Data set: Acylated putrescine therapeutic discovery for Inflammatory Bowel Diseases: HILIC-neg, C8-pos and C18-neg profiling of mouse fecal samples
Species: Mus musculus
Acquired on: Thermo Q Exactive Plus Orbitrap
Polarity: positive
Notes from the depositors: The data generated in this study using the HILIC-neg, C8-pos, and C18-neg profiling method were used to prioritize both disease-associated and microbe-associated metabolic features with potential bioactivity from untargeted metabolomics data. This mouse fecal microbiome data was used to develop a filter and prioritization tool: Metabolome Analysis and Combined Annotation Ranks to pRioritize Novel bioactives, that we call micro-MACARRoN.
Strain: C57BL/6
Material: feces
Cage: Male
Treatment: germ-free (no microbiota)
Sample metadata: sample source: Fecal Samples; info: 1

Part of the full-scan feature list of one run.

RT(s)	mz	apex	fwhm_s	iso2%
497	832.609	3.5e5	8	-
497	724.568	7.3e5	4	-
497	640.223	6.7e5	8	-
498	769.571	1.1e6	9	-
498	934.644	9.4e5	4	20
498	581.687	8.4e5	8	-
498	847.285	3.1e5	8	-
498	407.319	2.2e5	4	-
498	640.474	5.4e5	8	-
498	451.411	2.8e5	3	-
498	755.898	2.1e5	9	-
498	581.937	5.3e5	9	-
498	687.753	3.6e5	6	-
498	698.760	2.1e5	8	-
498	629.467	5.8e5	8	-
499	769.236	8.4e5	9	-
499	629.216	7.6e5	8	-
499	832.944	6.1e5	8	-
499	582.188	3.2e5	9	-
499	754.561	9.7e5	9	-
499	817.934	4.4e5	9	-
499	582.438	3.3e5	7	-
499	573.405	2.5e5	28	-
499	628.966	5.9e5	8	-
499	536.503	3.6e5	3	-
500	754.895	1.2e6	9	-
500	755.229	7.9e5	10	-
500	550.416	7.7e5	5	-
500	629.718	3.0e5	9	-
500	676.496	2.6e5	10	-
500	581.435	1.0e6	8	-
500	551.422	6.5e5	9	-
500	570.429	5.6e5	9	-
500	741.523	2.7e5	3	-
500	618.210	8.2e5	9	-
500	570.680	7.4e5	8	-
500	618.461	6.6e5	8	-
500	676.746	4.0e5	7	-
501	872.537	2.8e5	4	-
501	559.423	7.6e5	9	-
